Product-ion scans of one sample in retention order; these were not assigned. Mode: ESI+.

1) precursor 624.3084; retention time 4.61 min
ms2 <- data.frame(mz = c(86.0985, 132.9884, 185.1627, 187.1479, 213.1607, 215.1380, 247.1113, 248.1078, 263.1344, 376.2181, 435.2410, 447.9147, 449.1796, 519.7634, 546.9604, 580.5992, 596.7630, 608.1317, 610.4487, 616.9837, 621.8373, 622.0272),
  intensity = c(4, 4, 14, 4, 8, 6, 49, 5, 6, 4, 4, 4, 4, 4, 5, 4, 5, 5, 4, 5, 5, 100))

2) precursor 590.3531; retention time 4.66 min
ms2 <- data.frame(mz = c(86.1026, 200.1423, 201.1223, 212.1019, 215.1394, 228.1358, 229.1181, 232.1703, 297.1880, 298.1812, 313.2176, 325.1841, 326.1928, 341.2155, 342.2030, 343.2013, 344.2047, 440.2913, 441.2664, 442.2628, 443.2676, 509.2740),
  intensity = c(10, 11, 28, 18, 11, 25, 58, 10, 12, 19, 11, 35, 11, 27, 74, 14, 10, 15, 25, 100, 11, 22))

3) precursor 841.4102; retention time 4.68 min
ms2 <- data.frame(mz = c(276.1203, 347.1713, 349.1531, 587.6245, 611.7853, 654.8580, 668.3332, 691.9608, 703.8604, 715.5881, 729.3907, 734.3453, 796.8821, 797.3831, 822.9540, 824.8543, 832.4145, 832.8935, 838.4774, 839.4202, 839.4810, 841.4050),
  intensity = c(6, 9, 12, 6, 7, 7, 9, 6, 8, 7, 6, 6, 9, 10, 6, 6, 12, 6, 7, 8, 9, 100))

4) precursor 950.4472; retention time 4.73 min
ms2 <- data.frame(mz = c(105.0590, 136.0545, 363.1518, 376.2174, 588.2278, 618.3459, 814.8788, 848.5178, 853.3769, 862.4040, 862.4579, 880.3311, 897.9296, 927.7110, 927.9357, 928.4401, 929.0431, 935.6434, 937.9183, 941.9298, 946.5042, 950.4428),
  intensity = c(8, 8, 24, 8, 8, 8, 9, 8, 10, 8, 11, 10, 17, 9, 12, 13, 8, 8, 12, 10, 9, 100))

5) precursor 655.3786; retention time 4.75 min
ms2 <- data.frame(mz = c(86.0999, 212.1035, 246.0903, 325.1845, 341.2185, 359.1707, 360.1758, 361.1680, 425.2385, 427.2361, 440.2821, 442.2679, 443.2670, 444.2629, 458.2405, 472.2534, 473.2639, 509.2726, 571.3222, 572.3235, 604.3450, 622.3499),
  intensity = c(14, 27, 39, 28, 22, 82, 19, 11, 19, 10, 17, 100, 27, 35, 34, 60, 11, 23, 59, 18, 10, 22))

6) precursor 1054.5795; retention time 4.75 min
ms2 <- data.frame(mz = c(295.1617, 405.2020, 419.2214, 484.2737, 490.3023, 518.2883, 519.2944, 532.3096, 537.3010, 631.3737, 632.3758, 636.3516, 661.3577, 760.4206, 761.4228, 778.4425, 810.3890, 923.4738, 924.4820, 925.5017, 1037.5769, 1054.5792),
  intensity = c(4, 7, 7, 7, 11, 24, 16, 7, 9, 27, 7, 8, 7, 40, 18, 6, 7, 26, 7, 6, 5, 100))

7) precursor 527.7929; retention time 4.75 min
ms2 <- data.frame(mz = c(129.1031, 132.1045, 136.0770, 137.0846, 164.0081, 195.1129, 249.1579, 256.1643, 265.1176, 295.1644, 297.1700, 348.1880, 376.2221, 406.1943, 419.2273, 460.2408, 468.8655, 489.3036, 490.3026, 511.6975, 518.2982, 519.2939),
  intensity = c(14, 17, 100, 9, 9, 10, 41, 10, 11, 31, 9, 18, 10, 14, 13, 8, 8, 8, 12, 9, 8, 8))

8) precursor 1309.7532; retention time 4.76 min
ms2 <- data.frame(mz = c(281.1640, 355.2867, 366.1285, 442.2583, 533.2087, 542.3961, 555.3203, 605.3278, 739.4285, 740.4291, 838.6796, 869.4993, 870.4706, 1059.6289, 1074.9272, 1179.8529, 1234.0930, 1282.5183, 1306.7014, 1307.7092, 1307.7476, 1309.7460),
  intensity = c(6, 6, 7, 5, 7, 8, 5, 6, 41, 9, 7, 9, 7, 5, 5, 5, 6, 5, 9, 6, 7, 100))

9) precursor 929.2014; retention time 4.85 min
ms2 <- data.frame(mz = c(229.1581, 239.1177, 260.1072, 309.1265, 357.1360, 645.2963, 691.3179, 745.1830, 757.8739, 769.2610, 776.9019, 859.4816, 892.6487, 901.8275, 908.0139, 917.1378, 921.1226, 923.7451, 924.1788, 924.4565, 927.4615, 927.6938),
  intensity = c(27, 30, 27, 29, 27, 27, 27, 44, 40, 36, 34, 27, 29, 34, 30, 36, 35, 32, 30, 31, 53, 100))

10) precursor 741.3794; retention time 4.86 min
ms2 <- data.frame(mz = c(120.0995, 134.0633, 146.1198, 246.1274, 373.1989, 401.2294, 411.2226, 441.2526, 560.8962, 588.3254, 632.6349, 641.6152, 649.3107, 679.0950, 695.0144, 696.1818, 722.7510, 722.9614, 723.1335, 723.3618, 725.8919, 738.5582),
  intensity = c(40, 46, 47, 39, 41, 41, 50, 40, 48, 48, 40, 46, 43, 62, 42, 52, 78, 100, 52, 43, 42, 63))

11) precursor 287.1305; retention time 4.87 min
ms2 <- data.frame(mz = c(84.0827, 120.0801, 165.0706, 166.0786, 167.0837, 168.0596, 169.0627, 183.0819, 197.0602, 201.0461, 201.1322, 202.0492, 203.0434, 214.0945),
  intensity = c(3, 5, 81, 100, 11, 4, 4, 12, 3, 26, 3, 12, 7, 2))

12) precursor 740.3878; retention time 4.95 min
ms2 <- data.frame(mz = c(187.0814, 203.0607, 214.1176, 229.1532, 233.0079, 233.1648, 243.1378, 345.1528, 373.1905, 411.0336, 415.2368, 535.3254, 639.0941, 658.1985, 702.8416, 704.9957, 723.7473, 727.6631, 730.6886, 734.7147, 735.4136, 737.7650),
  intensity = c(26, 25, 24, 100, 23, 25, 33, 29, 29, 25, 33, 23, 26, 25, 23, 25, 25, 29, 28, 32, 26, 29))

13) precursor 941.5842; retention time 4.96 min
ms2 <- data.frame(mz = c(86.0944, 166.0953, 241.1112, 310.2008, 315.1448, 415.2313, 428.2155, 524.3019, 556.3564, 583.3498, 619.4504, 624.4324, 640.3616, 660.5148, 711.4176, 781.4279, 810.4869, 811.4773, 926.6766, 928.4342, 934.4487, 941.5764),
  intensity = c(10, 11, 9, 11, 9, 10, 9, 9, 10, 10, 10, 10, 11, 9, 13, 11, 32, 14, 10, 11, 10, 100))

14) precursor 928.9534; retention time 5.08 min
ms2 <- data.frame(mz = c(288.2136, 300.1905, 345.2019, 351.0806, 615.8222, 618.2743, 641.2482, 680.1484, 689.2787, 723.3528, 852.3569, 858.3265, 861.9159, 896.9907, 899.6610, 903.0123, 903.4956, 913.5302, 917.4269, 925.4871, 925.9789, 928.9484),
  intensity = c(9, 8, 10, 8, 8, 11, 9, 8, 11, 8, 9, 9, 8, 13, 8, 9, 9, 11, 9, 8, 9, 100))

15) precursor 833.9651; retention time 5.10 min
ms2 <- data.frame(mz = c(205.0690, 234.1244, 262.1167, 322.1493, 390.1749, 450.2379, 451.2408, 452.2379, 563.3206, 564.3171, 565.3312, 662.3862, 666.3014, 746.9144, 747.4063, 775.4240, 775.4706, 776.4678, 777.4842, 780.3935, 825.4360, 833.9692),
  intensity = c(12, 26, 13, 24, 12, 58, 31, 12, 56, 20, 12, 29, 11, 17, 11, 15, 23, 16, 11, 12, 11, 100))

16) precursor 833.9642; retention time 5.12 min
ms2 <- data.frame(mz = c(101.0713, 234.1200, 262.1171, 322.1398, 391.1677, 405.1697, 431.5051, 450.2366, 452.2348, 519.2233, 563.3183, 564.3239, 662.3764, 703.4055, 746.9224, 747.4142, 775.4888, 776.5082, 779.3718, 824.9466, 825.4467, 833.9630),
  intensity = c(6, 14, 8, 8, 7, 8, 6, 68, 9, 7, 15, 9, 6, 6, 10, 6, 14, 6, 10, 8, 8, 100))

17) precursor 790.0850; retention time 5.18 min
ms2 <- data.frame(mz = c(214.1331, 248.1633, 308.9669, 327.1465, 430.2745, 451.9071, 459.2767, 534.3184, 603.5320, 604.5321, 605.5443, 606.5546, 607.5604, 609.5416, 612.2623, 642.3219, 706.8170, 743.7615, 761.9288, 781.9153, 788.5530, 790.0848),
  intensity = c(9, 8, 7, 8, 8, 8, 10, 8, 33, 18, 100, 60, 8, 7, 13, 8, 9, 7, 8, 8, 8, 15))

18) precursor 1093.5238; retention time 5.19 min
ms2 <- data.frame(mz = c(123.9686, 271.1170, 275.1677, 309.1965, 505.2233, 506.2621, 616.3896, 678.5960, 739.4027, 788.3827, 844.7280, 908.9789, 988.7645, 1035.7076, 1039.8281, 1048.5498, 1049.5134, 1078.0710, 1080.5071, 1088.4526, 1089.4587, 1093.5266),
  intensity = c(7, 6, 6, 6, 5, 5, 6, 6, 5, 5, 7, 6, 6, 6, 6, 8, 7, 5, 7, 8, 8, 100))

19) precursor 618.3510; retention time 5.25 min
ms2 <- data.frame(mz = c(86.1078, 118.0909, 120.0804, 147.1185, 165.1059, 187.1090, 197.0038, 199.1756, 231.1694, 268.9529, 276.1349, 341.0862, 390.1909, 446.7233, 503.2954, 504.2888, 506.9428, 507.2895, 533.3127, 538.3332, 592.1862, 597.6574),
  intensity = c(61, 41, 46, 48, 66, 48, 42, 60, 91, 51, 63, 57, 100, 53, 46, 43, 43, 44, 42, 41, 41, 42))

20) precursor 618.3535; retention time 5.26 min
ms2 <- data.frame(mz = c(86.0989, 108.0857, 115.0835, 132.1036, 213.1654, 214.1661, 227.1051, 231.1693, 243.1796, 287.1642, 295.1881, 312.8619, 397.1382, 412.1479, 432.9145, 501.1427, 503.2705, 503.7148, 525.2547, 552.8098, 553.2979, 615.2786),
  intensity = c(50, 25, 24, 66, 55, 35, 21, 100, 23, 22, 22, 21, 28, 21, 25, 22, 47, 27, 27, 40, 27, 21))

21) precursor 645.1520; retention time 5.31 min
ms2 <- data.frame(mz = c(86.1012, 197.0408, 229.1538, 339.1714, 344.1983, 389.1012, 407.1107, 408.1190, 411.0951, 412.0960, 429.1069, 430.1021, 431.1024, 433.1009, 449.1107, 451.1075, 452.1158, 467.2608, 469.1167, 470.1263, 523.2922, 645.1509),
  intensity = c(13, 29, 36, 11, 8, 12, 28, 15, 77, 14, 12, 10, 19, 14, 16, 45, 13, 8, 66, 22, 8, 100))

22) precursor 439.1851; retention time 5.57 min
ms2 <- data.frame(mz = c(107.0878, 119.0858, 120.0452, 121.0735, 145.0568, 150.0966, 153.0878, 170.0236, 177.1656, 180.0661, 188.0336, 189.0336, 206.0461, 207.0472, 271.0947, 305.2065, 308.0528, 309.1195, 319.1986, 330.1013, 365.1063, 383.1129),
  intensity = c(7, 5, 22, 6, 6, 10, 5, 7, 7, 6, 31, 10, 100, 11, 6, 6, 6, 6, 6, 9, 6, 6))

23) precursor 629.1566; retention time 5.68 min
ms2 <- data.frame(mz = c(110.0772, 124.1223, 152.0777, 174.0900, 197.1289, 230.2519, 251.1285, 273.8811, 292.1143, 331.7065, 352.8336, 431.1268, 435.1201, 448.2301, 453.1258, 454.1283, 466.6894, 498.7856, 531.0505, 541.3177, 611.1637, 629.1604),
  intensity = c(7, 7, 6, 7, 7, 7, 7, 6, 6, 6, 7, 13, 39, 6, 100, 35, 6, 6, 7, 6, 7, 54))

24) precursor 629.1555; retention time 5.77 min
ms2 <- data.frame(mz = c(197.0396, 212.0762, 268.2272, 431.1233, 435.1148, 436.1148, 453.1221, 454.1262, 455.1311, 507.4665, 531.1315, 567.2425, 570.6097, 611.1495, 612.1400, 629.1554),
  intensity = c(6, 3, 2, 5, 16, 6, 100, 31, 3, 2, 3, 2, 2, 8, 2, 25))

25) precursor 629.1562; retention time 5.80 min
ms2 <- data.frame(mz = c(197.0396, 341.1267, 431.1214, 435.1135, 436.1229, 453.1235, 454.1258, 455.1241, 519.1285, 531.1313, 567.2355, 611.1425, 629.1558),
  intensity = c(2, 2, 5, 11, 2, 100, 27, 3, 2, 2, 2, 3, 21))

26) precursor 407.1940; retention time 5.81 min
ms2 <- data.frame(mz = c(117.0812, 136.0866, 144.0627, 155.0896, 172.0394, 184.0800, 190.0491, 191.0520, 195.1015, 233.0521, 266.0199, 285.1909, 285.9454, 315.1045, 316.1357, 326.2124, 333.1228, 333.1692, 334.1220, 335.1679, 351.1343),
  intensity = c(5, 4, 6, 5, 100, 5, 75, 9, 5, 6, 6, 6, 5, 4, 5, 4, 24, 4, 4, 5, 8))

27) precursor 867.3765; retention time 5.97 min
ms2 <- data.frame(mz = c(136.0474, 165.0558, 195.0766, 201.1251, 233.1494, 309.9346, 379.1718, 384.2549, 437.1929, 438.1926, 453.1662, 454.1723, 455.1653, 456.1874, 594.2039, 605.5479, 643.1421, 671.4882, 675.8349, 704.5788, 765.0881, 865.8088),
  intensity = c(3, 3, 2, 4, 3, 3, 3, 3, 14, 4, 100, 26, 15, 2, 3, 5, 3, 3, 3, 2, 3, 3))

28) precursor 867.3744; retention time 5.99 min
ms2 <- data.frame(mz = c(173.1300, 249.1517, 264.2658, 282.0218, 306.1443, 337.2059, 371.2374, 437.1851, 453.1661, 454.1715, 455.1762, 455.2491, 458.9003, 466.6540, 468.3249, 515.8484, 603.5424, 605.5524, 606.5466, 657.8557, 791.9785, 858.5117),
  intensity = c(4, 4, 5, 5, 4, 4, 4, 10, 100, 26, 11, 5, 4, 4, 4, 4, 8, 10, 6, 4, 4, 3))

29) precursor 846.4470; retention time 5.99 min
ms2 <- data.frame(mz = c(119.0851, 129.0513, 135.0822, 137.0608, 215.1449, 225.0012, 229.1380, 281.1348, 305.1933, 397.2360, 415.2088, 416.2101, 417.2134, 430.2276, 437.1932, 438.1992, 712.7365, 769.9949, 805.9505, 827.4799, 836.4481, 843.5003),
  intensity = c(15, 6, 7, 8, 6, 6, 6, 27, 6, 6, 74, 35, 9, 5, 100, 10, 6, 7, 5, 6, 7, 5))

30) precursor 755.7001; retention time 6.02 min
ms2 <- data.frame(mz = c(184.0748, 267.1173, 339.1767, 343.1740, 354.1405, 361.2821, 363.2885, 366.1382, 416.2921, 437.1906, 438.1997, 439.1924, 453.1645, 485.1962, 532.1889, 613.5051, 614.5591, 615.5610, 649.8970, 680.8609, 731.7897, 738.7740),
  intensity = c(29, 9, 12, 9, 12, 12, 12, 9, 8, 100, 38, 8, 17, 8, 9, 8, 9, 14, 8, 10, 8, 8))

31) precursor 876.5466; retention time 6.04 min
ms2 <- data.frame(mz = c(101.1200, 187.1410, 264.2638, 282.2770, 283.2827, 344.2003, 393.3028, 437.1901, 444.3280, 445.3390, 462.3419, 463.3465, 485.3197, 518.2805, 589.2737, 603.5340, 643.3943, 679.0607, 793.4365, 818.9373, 839.1418, 871.9987),
  intensity = c(10, 11, 24, 55, 12, 14, 12, 21, 25, 11, 100, 11, 11, 9, 9, 11, 9, 12, 9, 9, 11, 9))

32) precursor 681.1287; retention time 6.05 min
ms2 <- data.frame(mz = c(129.1053, 184.0740, 228.1628, 243.1352, 258.1434, 277.1507, 336.2156, 336.9659, 371.2333, 437.1917, 438.1940, 439.2028, 484.3293, 511.7849, 538.5360, 580.3281, 597.9261, 628.8433, 657.4490, 674.1491, 676.3612, 678.4448),
  intensity = c(5, 7, 7, 5, 18, 5, 6, 7, 7, 100, 17, 8, 6, 6, 6, 6, 6, 5, 5, 7, 6, 5))

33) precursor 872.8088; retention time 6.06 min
ms2 <- data.frame(mz = c(84.0455, 187.1430, 215.1362, 264.2692, 288.1512, 343.1942, 343.2236, 437.1949, 438.1982, 444.3286, 453.1618, 454.1662, 455.1690, 456.1685, 457.2094, 462.3380, 463.3587, 611.5360, 674.9202, 790.0847, 790.7689, 833.7693),
  intensity = c(11, 12, 10, 15, 11, 21, 11, 37, 13, 24, 41, 53, 100, 31, 12, 97, 11, 13, 10, 11, 11, 12))

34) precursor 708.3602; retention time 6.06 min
ms2 <- data.frame(mz = c(184.0741, 192.0718, 211.2042, 215.1351, 228.0959, 250.1591, 270.1448, 271.1428, 271.1621, 272.1697, 359.1447, 428.2556, 437.1909, 438.1948, 438.3008, 493.4019, 569.3556, 585.0836, 591.0491, 595.3355, 603.1157, 700.7139),
  intensity = c(16, 6, 12, 6, 6, 7, 9, 7, 8, 6, 6, 7, 100, 35, 9, 6, 9, 6, 6, 6, 6, 7))

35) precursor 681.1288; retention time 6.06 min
ms2 <- data.frame(mz = c(179.1026, 182.0960, 183.1154, 184.0708, 185.0045, 211.1450, 213.1592, 258.1419, 259.1497, 267.1200, 437.1926, 438.1919, 439.1943, 479.1775, 579.3521, 583.3296, 624.3633, 634.1596, 644.0045, 669.7319, 678.4229, 678.5347),
  intensity = c(7, 7, 7, 9, 7, 6, 6, 11, 9, 6, 100, 37, 10, 6, 7, 6, 6, 6, 7, 8, 7, 6))

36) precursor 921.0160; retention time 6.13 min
ms2 <- data.frame(mz = c(243.1361, 261.1450, 356.2125, 374.2224, 375.2268, 487.3041, 518.3129, 519.2935, 531.0357, 616.3557, 760.4202, 782.4615, 782.9309, 843.9612, 846.9448, 847.4537, 847.9565, 903.9913, 912.4995, 912.5248, 913.0250, 913.4895),
  intensity = c(76, 38, 34, 100, 43, 53, 27, 31, 29, 33, 29, 39, 40, 51, 85, 71, 49, 37, 27, 35, 71, 63))

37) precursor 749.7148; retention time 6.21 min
ms2 <- data.frame(mz = c(136.0762, 184.0742, 249.1604, 250.1580, 277.1524, 278.1569, 348.1923, 349.1916, 361.2835, 385.2757, 419.2250, 437.1914, 438.1863, 518.3035, 604.0588, 605.5487, 606.5483, 695.0087, 744.0251, 746.6065, 747.6213, 749.7107),
  intensity = c(62, 69, 97, 42, 100, 24, 44, 15, 15, 29, 16, 51, 34, 15, 13, 85, 80, 14, 15, 26, 20, 28))

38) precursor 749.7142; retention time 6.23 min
ms2 <- data.frame(mz = c(86.0984, 136.0778, 137.0804, 184.0735, 185.1275, 242.1490, 249.1605, 250.1640, 277.1546, 278.1703, 337.1060, 348.1893, 385.2667, 391.2335, 437.1963, 438.1912, 605.5480, 606.5502, 607.5557, 623.0966, 746.6113, 749.7151),
  intensity = c(17, 12, 13, 33, 7, 8, 100, 16, 69, 12, 12, 14, 8, 9, 21, 8, 45, 29, 15, 7, 25, 23))

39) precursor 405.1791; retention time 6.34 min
ms2 <- data.frame(mz = c(90.0948, 105.0385, 109.0683, 116.0522, 133.0793, 144.0502, 149.0600, 172.0415, 178.0899, 179.0137, 184.0747, 190.0496, 190.0847, 191.0551, 208.9660, 212.9981, 214.0434, 215.0244, 226.0296, 323.0808, 332.2108, 333.1168),
  intensity = c(7, 6, 5, 5, 5, 6, 13, 17, 5, 6, 5, 100, 7, 12, 4, 5, 4, 6, 4, 4, 5, 5))

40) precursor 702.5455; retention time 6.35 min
ms2 <- data.frame(mz = c(143.1160, 184.0730, 215.0234, 233.1282, 265.2531, 266.1870, 279.2767, 313.2762, 337.2735, 338.1050, 339.2881, 340.2953, 360.8697, 385.1834, 389.0455, 390.2643, 391.0351, 407.0592, 408.0601, 409.0560, 524.2869, 561.5242),
  intensity = c(6, 100, 7, 7, 8, 7, 10, 9, 10, 7, 26, 9, 9, 11, 15, 8, 9, 63, 14, 34, 7, 8))

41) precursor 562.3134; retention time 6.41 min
ms2 <- data.frame(mz = c(130.0527, 144.0118, 146.9870, 162.0224, 227.2535, 241.2029, 267.2158, 284.2405, 285.2243, 286.2353, 295.2076, 313.2394, 330.2433, 331.2440, 332.2395, 337.1054, 370.2369, 371.2374, 387.2668, 388.2659, 415.2660, 433.2751),
  intensity = c(6, 11, 6, 40, 10, 8, 10, 100, 16, 12, 9, 8, 60, 20, 10, 6, 47, 12, 23, 14, 13, 10))

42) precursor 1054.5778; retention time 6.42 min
ms2 <- data.frame(mz = c(149.0843, 212.1050, 358.1690, 359.1805, 361.2739, 471.2520, 484.3450, 502.2839, 520.3267, 524.2794, 544.3325, 548.2817, 549.2816, 550.2798, 564.3423, 924.3050, 934.8485, 987.0055, 1037.7090, 1042.5315, 1047.8909, 1054.5784),
  intensity = c(8, 10, 100, 23, 22, 11, 8, 13, 10, 13, 15, 12, 8, 8, 9, 11, 9, 8, 10, 10, 9, 23))

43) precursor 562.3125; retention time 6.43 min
ms2 <- data.frame(mz = c(116.0173, 116.0518, 144.0094, 145.0627, 162.0251, 163.0269, 245.1246, 247.1993, 284.2379, 284.2946, 285.2442, 312.2363, 313.2391, 318.2015, 320.1824, 330.2414, 331.2449, 370.2409, 387.2643, 391.6660, 423.2569, 433.2791),
  intensity = c(12, 14, 14, 17, 35, 20, 11, 11, 100, 10, 42, 14, 10, 12, 14, 62, 16, 74, 51, 11, 12, 20))

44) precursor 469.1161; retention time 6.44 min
ms2 <- data.frame(mz = c(104.1113, 112.1148, 123.1232, 171.0256, 177.0776, 193.0824, 194.0588, 195.0256, 212.0719, 228.0891, 230.0787, 231.0811, 233.0972, 239.0795, 270.2794, 290.1426, 335.1487, 423.1145, 424.1103, 432.1339, 451.1054, 452.1063),
  intensity = c(6, 6, 7, 13, 7, 9, 14, 15, 20, 12, 100, 20, 6, 13, 6, 5, 7, 58, 13, 6, 48, 19))

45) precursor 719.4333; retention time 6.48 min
ms2 <- data.frame(mz = c(86.1011, 101.0736, 111.1230, 184.0730, 185.0784, 198.1320, 200.1021, 231.1117, 235.1137, 253.1198, 257.1176, 258.1238, 268.2249, 324.1458, 339.2708, 340.2836, 356.2935, 358.2928, 445.1954, 577.5195, 615.1986, 622.7275),
  intensity = c(6, 13, 6, 100, 8, 5, 19, 6, 6, 6, 6, 5, 10, 7, 13, 6, 12, 5, 5, 10, 6, 6))

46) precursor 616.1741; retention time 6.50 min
ms2 <- data.frame(mz = c(197.0864, 211.9200, 223.0905, 234.1048, 245.1077, 255.1004, 272.1375, 307.2004, 330.1246, 338.1416, 339.2953, 420.6532, 421.2312, 442.7072, 457.2099, 474.8008, 485.2189, 497.2236, 555.1583, 557.1573, 558.1721, 616.1791),
  intensity = c(7, 7, 7, 6, 6, 7, 7, 6, 6, 7, 8, 6, 8, 6, 6, 7, 7, 8, 6, 19, 13, 100))

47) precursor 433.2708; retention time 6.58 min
ms2 <- data.frame(mz = c(87.0314, 91.0618, 97.0682, 116.0558, 125.0992, 133.0666, 145.0180, 160.0058, 162.0172, 167.1137, 210.9645, 226.2546, 231.9877, 250.2527, 266.2685, 267.2131, 268.2299, 284.2427, 285.2446, 335.2009, 359.2240, 387.2714),
  intensity = c(12, 10, 10, 16, 9, 15, 10, 9, 9, 9, 9, 14, 10, 9, 10, 17, 9, 100, 39, 11, 10, 17))

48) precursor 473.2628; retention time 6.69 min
ms2 <- data.frame(mz = c(95.0883, 125.0256, 140.0780, 159.0856, 164.0168, 176.1391, 183.0904, 194.9998, 239.0907, 249.1073, 255.2128, 287.1215, 313.2722, 341.2089, 355.3687, 364.9637, 390.2802, 415.2239, 433.2304, 434.2382, 449.1959, 450.1974),
  intensity = c(3, 3, 3, 3, 3, 2, 3, 3, 2, 3, 3, 3, 20, 3, 2, 4, 2, 20, 100, 10, 4, 3))

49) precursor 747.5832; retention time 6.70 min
ms2 <- data.frame(mz = c(131.0830, 184.0737, 185.0745, 198.0545, 313.3524, 340.2917, 364.2570, 385.2679, 386.2668, 459.2380, 482.3218, 496.3361, 518.3198, 532.0018, 601.5210, 603.5323, 604.5333, 605.5466, 606.5558, 607.5534, 608.5128, 671.3964),
  intensity = c(4, 60, 6, 3, 3, 5, 6, 4, 4, 3, 4, 8, 20, 4, 3, 9, 11, 100, 44, 14, 3, 3))

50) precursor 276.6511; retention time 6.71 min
ms2 <- data.frame(mz = c(104.1105, 109.1025, 112.9910, 124.9977, 131.0067, 136.9321, 149.0128, 154.9425, 162.9473, 184.0735, 190.9617, 195.0956, 200.9993, 216.9802, 220.9872, 224.1333, 228.9778, 229.9815, 246.9870, 254.9967, 257.0261, 260.0768),
  intensity = c(53, 11, 14, 17, 16, 36, 29, 12, 16, 100, 39, 11, 14, 48, 11, 22, 41, 10, 21, 12, 9, 11))

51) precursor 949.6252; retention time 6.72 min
ms2 <- data.frame(mz = c(104.1105, 184.0732, 478.3286, 496.3376, 497.3401, 498.3520, 518.3221, 519.3240),
  intensity = c(5, 7, 3, 100, 23, 4, 11, 2))

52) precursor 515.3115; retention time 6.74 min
ms2 <- data.frame(mz = c(86.1017, 104.1097, 105.1203, 146.9834, 193.1250, 240.0942, 300.9761, 309.1284, 313.2742, 339.2899, 349.3277, 443.7571, 459.2480, 459.3402, 460.2515, 475.2229, 478.2459, 478.3217, 485.7940, 486.2862, 496.3335, 512.3165),
  intensity = c(2, 36, 2, 5, 3, 3, 3, 3, 8, 4, 3, 3, 100, 3, 5, 4, 3, 3, 4, 3, 3, 3))

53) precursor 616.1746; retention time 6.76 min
ms2 <- data.frame(mz = c(144.0693, 204.1266, 252.0924, 254.1553, 261.2662, 275.0586, 339.2891, 382.2778, 451.3762, 475.2082, 476.2112, 497.1352, 498.1449, 518.2571, 543.1472, 555.1616, 557.1608, 558.1644, 559.1520, 601.1529, 614.1836, 616.1738),
  intensity = c(2, 2, 1, 2, 2, 1, 2, 1, 2, 3, 2, 2, 4, 2, 2, 4, 29, 8, 4, 1, 5, 100))

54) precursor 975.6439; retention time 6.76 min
ms2 <- data.frame(mz = c(104.1094, 166.1703, 184.0776, 185.0791, 213.1522, 264.2753, 339.1747, 339.2865, 366.1363, 453.1188, 453.1719, 459.2519, 473.7859, 478.3260, 480.3040, 496.3337, 497.3302, 498.3427, 502.2866, 518.3226, 522.3479, 630.6104),
  intensity = c(9, 7, 8, 10, 7, 8, 6, 9, 8, 8, 7, 8, 8, 7, 13, 100, 34, 17, 7, 8, 18, 8))

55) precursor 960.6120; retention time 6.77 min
ms2 <- data.frame(mz = c(339.2882, 340.2906, 367.1450, 480.3048, 481.3139, 507.2642, 525.2808, 544.3392),
  intensity = c(100, 18, 3, 31, 7, 2, 2, 3))

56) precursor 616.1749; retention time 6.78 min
ms2 <- data.frame(mz = c(186.0760, 212.9470, 254.1025, 264.2698, 265.2379, 279.1737, 295.0895, 337.0958, 352.2884, 361.6970, 475.2177, 498.1404, 555.1246, 555.1652, 556.1678, 557.1079, 557.1639, 558.1620, 559.1776, 580.8106, 614.1801, 616.1742),
  intensity = c(1, 1, 1, 1, 1, 1, 1, 1, 1, 1, 1, 2, 1, 2, 1, 1, 35, 8, 1, 1, 3, 100))

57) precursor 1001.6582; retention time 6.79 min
ms2 <- data.frame(mz = c(104.1111, 184.0725, 204.0849, 223.1269, 229.1567, 339.2924, 340.2805, 366.1284, 485.2573, 522.3532, 523.3594, 544.3289, 545.3337, 560.2878, 637.0711, 658.2308, 661.4542, 776.3792, 853.4910, 853.9267, 859.4440, 997.8700),
  intensity = c(7, 49, 12, 7, 8, 9, 7, 13, 10, 100, 8, 12, 8, 8, 7, 7, 7, 8, 7, 8, 7, 7))

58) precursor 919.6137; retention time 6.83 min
ms2 <- data.frame(mz = c(267.2695, 285.1487, 299.2911, 302.2999, 308.2879, 339.2888, 340.2870, 397.2667, 416.6692, 419.2531, 422.2921, 423.3002, 440.3102, 441.3143, 442.3140, 462.2970, 480.3037, 481.3071, 482.3601, 538.5920, 616.1767, 619.2402),
  intensity = c(7, 7, 7, 10, 8, 77, 11, 39, 8, 11, 12, 11, 100, 16, 8, 35, 88, 19, 28, 7, 7, 7))

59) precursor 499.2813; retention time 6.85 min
ms2 <- data.frame(mz = c(104.1108, 120.9723, 184.0750, 191.1794, 195.0072, 264.9951, 302.3008, 339.2898, 357.2327, 361.2797, 379.2835, 441.2348, 457.1975, 459.2447, 460.2488, 475.2126, 476.2118, 482.3541, 493.2104, 496.3411, 496.3815, 497.3458),
  intensity = c(10, 5, 14, 3, 5, 4, 5, 21, 3, 7, 4, 19, 8, 100, 4, 32, 5, 13, 5, 6, 4, 5))

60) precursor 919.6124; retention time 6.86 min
ms2 <- data.frame(mz = c(104.1105, 267.2812, 339.2886, 340.2878, 419.2518, 421.2912, 438.2924, 439.2933, 440.3018, 441.3189, 462.2943, 463.3057, 464.2976, 480.3062, 481.3158, 482.3006, 482.3558, 483.3593, 484.3545, 504.3318, 522.3522, 616.1660),
  intensity = c(9, 5, 56, 13, 5, 5, 45, 8, 7, 5, 22, 6, 6, 94, 37, 5, 100, 30, 6, 5, 5, 5))

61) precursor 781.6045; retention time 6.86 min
ms2 <- data.frame(mz = c(86.0998, 125.0012, 135.1185, 184.0731, 185.0757, 203.1905, 302.3022, 338.2823, 339.2879, 340.2963, 361.2654, 363.2880, 365.3002, 388.2896, 389.2986, 390.3191, 419.2530, 480.3023, 482.3560, 483.3651, 485.2533, 643.5920),
  intensity = c(4, 5, 5, 100, 8, 7, 4, 4, 27, 10, 6, 5, 4, 4, 10, 8, 5, 22, 40, 14, 5, 4))

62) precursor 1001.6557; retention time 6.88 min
ms2 <- data.frame(mz = c(104.1092, 184.0767, 438.2962, 439.3036, 480.3383, 481.3395, 482.3596, 483.3608, 504.3400, 522.3520, 523.3564, 524.3582, 544.3326, 545.3365),
  intensity = c(5, 3, 4, 2, 7, 3, 23, 6, 3, 100, 26, 4, 9, 4))

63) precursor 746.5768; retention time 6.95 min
ms2 <- data.frame(mz = c(125.0103, 135.1166, 184.0739, 185.0761, 258.1424, 265.2508, 266.2540, 267.2658, 339.2845, 372.2121, 385.2712, 603.5323, 604.5407, 605.5446, 606.5513, 607.5569, 743.5846),
  intensity = c(2, 3, 100, 6, 3, 5, 3, 3, 4, 2, 5, 16, 6, 46, 21, 5, 2))

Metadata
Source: Homo sapiens
MS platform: maXis
Preparation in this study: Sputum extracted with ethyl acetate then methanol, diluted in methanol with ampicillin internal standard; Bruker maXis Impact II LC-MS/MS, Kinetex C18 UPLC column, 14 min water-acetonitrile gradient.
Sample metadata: method: Bruker maXis Impact II, C18 reversed-phase LC-MS/MS; material: sputum; clinical group: cystic fibrosis; extract: ethyl acetate and methanol
Title: Longitudinal CF Sputum Samples
Accession: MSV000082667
